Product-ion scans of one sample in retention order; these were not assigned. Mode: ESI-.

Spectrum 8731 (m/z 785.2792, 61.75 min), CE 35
BEGIN PEAKS
moz = 768.3458 abundance = 892
moz = 767.2905 abundance = 1000
moz = 752.4675 abundance = 84
moz = 751.3541 abundance = 76
moz = 656.3713 abundance = 110
moz = 655.3074 abundance = 221
moz = 510.2257 abundance = 244
moz = 509.1839 abundance = 624
moz = 492.3253 abundance = 175
moz = 491.2271 abundance = 434
moz = 475.2641 abundance = 86
moz = 473.3080 abundance = 73
moz = 465.2427 abundance = 106
moz = 457.1703 abundance = 85
moz = 447.3151 abundance = 154
moz = 421.1088 abundance = 228
moz = 387.1349 abundance = 80
moz = 257.1695 abundance = 101
END PEAKS

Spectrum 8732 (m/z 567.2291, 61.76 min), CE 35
BEGIN PEAKS
moz = 310.1250 abundance = 640
moz = 309.1382 abundance = 1000
moz = 292.1403 abundance = 64
moz = 291.1035 abundance = 59
moz = 276.2089 abundance = 32
moz = 275.1174 abundance = 118
moz = 258.1866 abundance = 62
moz = 257.1780 abundance = 93
moz = 181.0708 abundance = 31
END PEAKS

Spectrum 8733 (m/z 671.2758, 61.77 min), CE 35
BEGIN PEAKS
moz = 653.3851 abundance = 39
moz = 413.2215 abundance = 1000
moz = 412.4377 abundance = 78
moz = 395.2130 abundance = 97
moz = 379.1870 abundance = 59
moz = 361.3224 abundance = 55
moz = 343.1268 abundance = 34
moz = 233.1012 abundance = 80
END PEAKS

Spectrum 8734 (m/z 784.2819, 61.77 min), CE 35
BEGIN PEAKS
moz = 766.3140 abundance = 1000
moz = 765.3416 abundance = 116
moz = 750.3959 abundance = 86
moz = 740.2106 abundance = 121
moz = 694.1967 abundance = 57
moz = 654.3123 abundance = 131
moz = 508.2615 abundance = 449
moz = 507.1945 abundance = 75
moz = 490.2112 abundance = 439
moz = 489.2269 abundance = 61
moz = 474.2526 abundance = 114
moz = 464.2067 abundance = 120
moz = 456.2971 abundance = 113
moz = 446.3419 abundance = 156
moz = 420.1476 abundance = 177
moz = 386.1614 abundance = 63
moz = 344.2131 abundance = 61
moz = 326.1582 abundance = 59
END PEAKS

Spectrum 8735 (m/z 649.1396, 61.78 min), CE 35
BEGIN PEAKS
moz = 631.3415 abundance = 91
moz = 630.3474 abundance = 52
moz = 629.4713 abundance = 41
moz = 617.4854 abundance = 72
moz = 616.4319 abundance = 40
moz = 605.3201 abundance = 1000
moz = 603.3760 abundance = 93
moz = 602.6985 abundance = 34
moz = 540.9435 abundance = 34
moz = 501.6030 abundance = 73
moz = 475.8665 abundance = 53
moz = 452.4545 abundance = 76
moz = 399.1915 abundance = 64
moz = 378.1600 abundance = 35
moz = 331.3057 abundance = 104
moz = 311.1061 abundance = 52
END PEAKS

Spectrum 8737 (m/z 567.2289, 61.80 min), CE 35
BEGIN PEAKS
moz = 310.1674 abundance = 606
moz = 309.0908 abundance = 1000
moz = 291.0972 abundance = 71
moz = 276.2045 abundance = 58
moz = 275.0981 abundance = 86
moz = 258.1296 abundance = 45
moz = 257.0617 abundance = 103
moz = 180.9319 abundance = 33
END PEAKS

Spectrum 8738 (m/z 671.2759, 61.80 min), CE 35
BEGIN PEAKS
moz = 653.3653 abundance = 30
moz = 413.2270 abundance = 1000
moz = 395.2289 abundance = 86
moz = 379.2911 abundance = 67
moz = 361.1463 abundance = 56
moz = 233.1423 abundance = 74
END PEAKS

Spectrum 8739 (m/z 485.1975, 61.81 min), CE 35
BEGIN PEAKS
moz = 470.2708 abundance = 54
moz = 455.4160 abundance = 50
moz = 441.9532 abundance = 39
moz = 441.1302 abundance = 1000
moz = 439.1601 abundance = 75
END PEAKS

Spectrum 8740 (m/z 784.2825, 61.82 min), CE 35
BEGIN PEAKS
moz = 766.4218 abundance = 1000
moz = 765.5416 abundance = 272
moz = 750.4963 abundance = 99
moz = 748.4079 abundance = 112
moz = 739.8878 abundance = 111
moz = 732.4179 abundance = 97
moz = 654.7104 abundance = 89
moz = 654.0792 abundance = 97
moz = 566.4968 abundance = 76
moz = 525.3371 abundance = 70
moz = 508.3153 abundance = 519
moz = 490.2640 abundance = 559
moz = 489.1725 abundance = 100
moz = 474.4048 abundance = 82
moz = 456.1069 abundance = 83
moz = 446.1799 abundance = 218
moz = 420.2262 abundance = 78
moz = 256.2137 abundance = 83
END PEAKS

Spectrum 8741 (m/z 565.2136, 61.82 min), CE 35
BEGIN PEAKS
moz = 550.2878 abundance = 56
moz = 547.1625 abundance = 442
moz = 545.5648 abundance = 168
moz = 521.4250 abundance = 1000
moz = 505.2623 abundance = 100
moz = 503.2227 abundance = 86
moz = 479.2718 abundance = 441
moz = 469.4352 abundance = 337
moz = 465.1661 abundance = 70
moz = 443.5054 abundance = 75
moz = 433.3046 abundance = 176
moz = 307.2540 abundance = 97
moz = 275.2612 abundance = 536
moz = 271.1094 abundance = 125
moz = 270.2045 abundance = 176
moz = 269.1396 abundance = 188
moz = 257.1280 abundance = 145
moz = 199.0362 abundance = 67
END PEAKS

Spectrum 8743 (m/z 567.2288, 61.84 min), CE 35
BEGIN PEAKS
moz = 310.1313 abundance = 372
moz = 309.0617 abundance = 1000
moz = 291.1465 abundance = 51
moz = 275.1158 abundance = 94
moz = 258.0641 abundance = 35
moz = 257.0860 abundance = 91
END PEAKS

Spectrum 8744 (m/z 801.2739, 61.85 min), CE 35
BEGIN PEAKS
moz = 783.3781 abundance = 1000
moz = 782.2587 abundance = 269
moz = 767.3307 abundance = 181
moz = 757.3874 abundance = 59
moz = 749.3638 abundance = 123
moz = 739.3628 abundance = 61
moz = 671.4675 abundance = 136
moz = 670.5771 abundance = 115
moz = 637.2953 abundance = 76
moz = 601.3403 abundance = 52
moz = 509.2605 abundance = 641
moz = 508.2440 abundance = 171
moz = 491.2139 abundance = 312
moz = 490.2339 abundance = 72
moz = 475.2475 abundance = 61
moz = 457.2519 abundance = 97
moz = 447.2878 abundance = 97
moz = 421.2257 abundance = 147
END PEAKS

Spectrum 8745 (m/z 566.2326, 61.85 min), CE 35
BEGIN PEAKS
moz = 548.3084 abundance = 193
moz = 547.3605 abundance = 58
moz = 534.2669 abundance = 34
moz = 531.3030 abundance = 51
moz = 522.0353 abundance = 120
moz = 512.3855 abundance = 65
moz = 470.5034 abundance = 151
moz = 469.5403 abundance = 38
moz = 433.2960 abundance = 75
moz = 308.1753 abundance = 1000
moz = 290.1683 abundance = 46
moz = 275.0016 abundance = 38
moz = 274.2762 abundance = 89
moz = 256.0460 abundance = 56
END PEAKS

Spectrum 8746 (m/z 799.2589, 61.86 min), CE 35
BEGIN PEAKS
moz = 781.4637 abundance = 1000
moz = 780.7440 abundance = 479
moz = 755.4725 abundance = 202
moz = 737.2007 abundance = 93
moz = 669.1494 abundance = 495
moz = 599.3026 abundance = 93
moz = 580.6208 abundance = 89
moz = 509.3604 abundance = 126
moz = 507.2313 abundance = 350
moz = 489.0215 abundance = 477
moz = 477.2946 abundance = 117
moz = 475.1268 abundance = 247
moz = 457.3037 abundance = 166
moz = 445.3351 abundance = 121
moz = 439.1290 abundance = 137
moz = 345.2605 abundance = 143
moz = 327.1675 abundance = 166
moz = 254.9751 abundance = 111
END PEAKS

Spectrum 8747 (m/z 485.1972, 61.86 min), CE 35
BEGIN PEAKS
moz = 478.0250 abundance = 34
moz = 467.2125 abundance = 73
moz = 465.4362 abundance = 32
moz = 449.4153 abundance = 61
moz = 448.2393 abundance = 78
moz = 441.2546 abundance = 1000
moz = 440.1447 abundance = 43
moz = 438.8443 abundance = 78
moz = 412.2438 abundance = 39
moz = 377.0711 abundance = 67
END PEAKS

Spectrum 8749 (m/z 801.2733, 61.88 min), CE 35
BEGIN PEAKS
moz = 783.3145 abundance = 1000
moz = 782.3018 abundance = 238
moz = 767.3682 abundance = 190
moz = 766.6346 abundance = 51
moz = 749.3380 abundance = 154
moz = 671.3531 abundance = 141
moz = 637.4088 abundance = 91
moz = 549.1818 abundance = 57
moz = 509.3087 abundance = 750
moz = 508.3051 abundance = 207
moz = 491.3197 abundance = 332
moz = 490.4229 abundance = 146
moz = 475.3185 abundance = 64
moz = 473.2957 abundance = 46
moz = 457.2817 abundance = 87
moz = 447.3017 abundance = 95
moz = 421.1725 abundance = 117
moz = 257.1279 abundance = 61
END PEAKS

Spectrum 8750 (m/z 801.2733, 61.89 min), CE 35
BEGIN PEAKS
moz = 784.3814 abundance = 349
moz = 783.3178 abundance = 887
moz = 768.3206 abundance = 69
moz = 767.2643 abundance = 245
moz = 749.3962 abundance = 123
moz = 671.2580 abundance = 165
moz = 637.2701 abundance = 105
moz = 510.2804 abundance = 149
moz = 509.1844 abundance = 1000
moz = 492.2244 abundance = 102
moz = 491.2363 abundance = 439
moz = 475.3234 abundance = 81
moz = 473.2148 abundance = 59
moz = 465.1422 abundance = 78
moz = 457.1186 abundance = 85
moz = 447.1752 abundance = 128
moz = 421.2247 abundance = 140
moz = 387.2272 abundance = 61
END PEAKS

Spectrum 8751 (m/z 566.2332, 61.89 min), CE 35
BEGIN PEAKS
moz = 548.3337 abundance = 150
moz = 547.3533 abundance = 109
moz = 537.1119 abundance = 66
moz = 522.3569 abundance = 140
moz = 519.4582 abundance = 78
moz = 480.1140 abundance = 47
moz = 451.4146 abundance = 63
moz = 448.2169 abundance = 156
moz = 435.7338 abundance = 43
moz = 434.0720 abundance = 46
moz = 399.2209 abundance = 51
moz = 308.0321 abundance = 1000
moz = 290.2747 abundance = 49
moz = 275.1844 abundance = 92
moz = 274.3033 abundance = 233
moz = 257.1407 abundance = 83
moz = 256.2149 abundance = 229
moz = 213.2429 abundance = 107
END PEAKS

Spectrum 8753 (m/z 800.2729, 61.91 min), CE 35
BEGIN PEAKS
moz = 782.3962 abundance = 1000
moz = 781.3917 abundance = 612
moz = 766.4007 abundance = 152
moz = 755.4046 abundance = 75
moz = 748.4543 abundance = 154
moz = 670.3221 abundance = 137
moz = 669.2681 abundance = 109
moz = 636.2211 abundance = 87
moz = 508.2046 abundance = 702
moz = 507.2045 abundance = 200
moz = 490.1874 abundance = 479
moz = 489.2323 abundance = 104
moz = 457.2858 abundance = 67
moz = 456.2982 abundance = 111
moz = 446.1865 abundance = 126
moz = 420.1872 abundance = 102
moz = 327.2203 abundance = 57
moz = 257.1613 abundance = 73
END PEAKS

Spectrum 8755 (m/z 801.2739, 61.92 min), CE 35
BEGIN PEAKS
moz = 783.3265 abundance = 1000
moz = 782.4297 abundance = 321
moz = 767.4314 abundance = 252
moz = 766.3005 abundance = 83
moz = 749.3194 abundance = 149
moz = 671.3281 abundance = 201
moz = 637.2470 abundance = 107
moz = 549.3614 abundance = 63
moz = 509.2148 abundance = 826
moz = 508.3259 abundance = 286
moz = 491.2714 abundance = 534
moz = 490.1743 abundance = 144
moz = 475.3530 abundance = 82
moz = 473.4178 abundance = 57
moz = 447.2554 abundance = 109
moz = 421.1261 abundance = 124
moz = 379.0871 abundance = 61
moz = 257.0274 abundance = 77
END PEAKS

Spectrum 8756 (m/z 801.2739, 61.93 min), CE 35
BEGIN PEAKS
moz = 784.3166 abundance = 292
moz = 783.3165 abundance = 944
moz = 767.3806 abundance = 239
moz = 749.3925 abundance = 142
moz = 671.3300 abundance = 179
moz = 637.3029 abundance = 101
moz = 549.3035 abundance = 66
moz = 510.3105 abundance = 132
moz = 509.2592 abundance = 1000
moz = 508.4271 abundance = 75
moz = 492.2588 abundance = 73
moz = 491.2579 abundance = 503
moz = 475.2922 abundance = 97
moz = 465.3189 abundance = 64
moz = 457.2047 abundance = 86
moz = 447.1773 abundance = 128
moz = 421.1466 abundance = 150
moz = 257.0284 abundance = 79
END PEAKS

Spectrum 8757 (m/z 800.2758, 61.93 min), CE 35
BEGIN PEAKS
moz = 782.3214 abundance = 1000
moz = 781.3477 abundance = 420
moz = 766.3456 abundance = 238
moz = 748.5616 abundance = 146
moz = 738.3452 abundance = 55
moz = 671.3817 abundance = 67
moz = 670.3216 abundance = 146
moz = 669.3773 abundance = 93
moz = 636.3578 abundance = 79
moz = 508.1918 abundance = 782
moz = 507.3144 abundance = 179
moz = 490.2026 abundance = 415
moz = 489.1981 abundance = 86
moz = 472.3484 abundance = 64
moz = 464.2827 abundance = 69
moz = 456.2796 abundance = 63
moz = 446.2122 abundance = 97
moz = 420.1204 abundance = 135
END PEAKS

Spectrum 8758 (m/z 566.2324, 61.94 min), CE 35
BEGIN PEAKS
moz = 548.3370 abundance = 530
moz = 531.2287 abundance = 210
moz = 530.3795 abundance = 217
moz = 523.5663 abundance = 373
moz = 522.2151 abundance = 440
moz = 519.2053 abundance = 701
moz = 490.0771 abundance = 378
moz = 470.9833 abundance = 146
moz = 417.3040 abundance = 397
moz = 399.2344 abundance = 119
moz = 386.1909 abundance = 139
moz = 316.2115 abundance = 461
moz = 311.7317 abundance = 258
moz = 308.1929 abundance = 1000
moz = 274.8879 abundance = 139
moz = 274.2828 abundance = 489
moz = 235.8359 abundance = 111
moz = 235.1557 abundance = 186
END PEAKS

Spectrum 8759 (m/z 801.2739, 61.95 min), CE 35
BEGIN PEAKS
moz = 785.3776 abundance = 539
moz = 784.2883 abundance = 1000
moz = 769.4642 abundance = 81
moz = 768.3710 abundance = 281
moz = 751.3199 abundance = 91
moz = 750.4062 abundance = 160
moz = 672.3320 abundance = 172
moz = 638.4149 abundance = 96
moz = 511.3172 abundance = 172
moz = 510.2017 abundance = 644
moz = 509.1816 abundance = 686
moz = 493.1807 abundance = 140
moz = 492.2128 abundance = 289
moz = 491.2477 abundance = 292
moz = 475.2517 abundance = 83
moz = 447.2593 abundance = 108
moz = 422.2214 abundance = 91
moz = 421.1931 abundance = 92
END PEAKS

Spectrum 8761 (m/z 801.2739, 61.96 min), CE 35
BEGIN PEAKS
moz = 784.2952 abundance = 377
moz = 783.3152 abundance = 993
moz = 768.3177 abundance = 108
moz = 767.3918 abundance = 204
moz = 750.3102 abundance = 54
moz = 749.3387 abundance = 155
moz = 671.2637 abundance = 181
moz = 637.3280 abundance = 98
moz = 549.2667 abundance = 64
moz = 510.3119 abundance = 175
moz = 509.1787 abundance = 1000
moz = 492.2281 abundance = 93
moz = 491.1616 abundance = 523
moz = 475.2975 abundance = 62
moz = 457.2123 abundance = 79
moz = 447.2214 abundance = 152
moz = 421.1629 abundance = 141
moz = 257.1936 abundance = 63
END PEAKS

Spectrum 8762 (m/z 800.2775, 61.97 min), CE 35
BEGIN PEAKS
moz = 782.3707 abundance = 1000
moz = 781.3992 abundance = 311
moz = 766.3813 abundance = 201
moz = 765.6216 abundance = 50
moz = 748.3432 abundance = 125
moz = 670.2779 abundance = 99
moz = 669.4357 abundance = 55
moz = 636.3281 abundance = 75
moz = 508.3866 abundance = 607
moz = 507.7839 abundance = 404
moz = 490.2128 abundance = 502
moz = 489.4579 abundance = 104
moz = 474.2249 abundance = 79
moz = 472.3586 abundance = 61
moz = 464.3121 abundance = 52
moz = 456.1431 abundance = 101
moz = 446.1420 abundance = 126
moz = 420.2125 abundance = 122
END PEAKS

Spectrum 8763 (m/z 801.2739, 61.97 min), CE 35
BEGIN PEAKS
moz = 785.3553 abundance = 440
moz = 784.3274 abundance = 1000
moz = 769.3980 abundance = 94
moz = 768.3293 abundance = 184
moz = 767.3827 abundance = 60
moz = 750.3953 abundance = 130
moz = 673.3824 abundance = 65
moz = 672.3675 abundance = 154
moz = 638.3109 abundance = 81
moz = 511.2759 abundance = 168
moz = 510.2529 abundance = 495
moz = 509.2285 abundance = 513
moz = 493.2068 abundance = 80
moz = 492.1879 abundance = 270
moz = 491.2084 abundance = 299
moz = 447.3148 abundance = 79
moz = 421.2373 abundance = 75
moz = 257.0961 abundance = 73
END PEAKS

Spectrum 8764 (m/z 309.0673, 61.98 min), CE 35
BEGIN PEAKS
moz = 291.0197 abundance = 668
moz = 275.1135 abundance = 1000
moz = 274.0850 abundance = 50
moz = 257.0234 abundance = 947
moz = 213.1568 abundance = 56
moz = 181.0506 abundance = 102
moz = 179.1747 abundance = 68
moz = 160.9439 abundance = 113
moz = 145.0002 abundance = 87
moz = 129.0526 abundance = 96
END PEAKS

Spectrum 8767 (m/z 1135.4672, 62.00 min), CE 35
BEGIN PEAKS
moz = 1117.5844 abundance = 821
moz = 1105.6603 abundance = 1000
moz = 1091.5662 abundance = 384
moz = 1087.3588 abundance = 410
moz = 1073.3884 abundance = 825
moz = 1039.4489 abundance = 201
moz = 1005.6121 abundance = 684
moz = 905.7043 abundance = 174
moz = 802.8862 abundance = 436
moz = 499.9039 abundance = 588
END PEAKS

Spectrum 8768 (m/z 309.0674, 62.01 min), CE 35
BEGIN PEAKS
moz = 291.1745 abundance = 688
moz = 290.2486 abundance = 58
moz = 275.0943 abundance = 999
moz = 257.0332 abundance = 1000
moz = 213.1383 abundance = 51
moz = 181.0486 abundance = 97
moz = 179.0956 abundance = 97
moz = 160.9891 abundance = 131
moz = 145.0822 abundance = 104
moz = 128.9418 abundance = 97
END PEAKS

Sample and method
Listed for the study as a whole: Petroselinum crispum, blank sample
Mass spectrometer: LTQ-FT (Thermo Fisher Scientific)
Sample: organism: Petroselinum crispum; cultivar: Paramount; treatment: cultivation shelf grown, 15N labeled; tissue: root
Study: LC-MS analysis of parsley
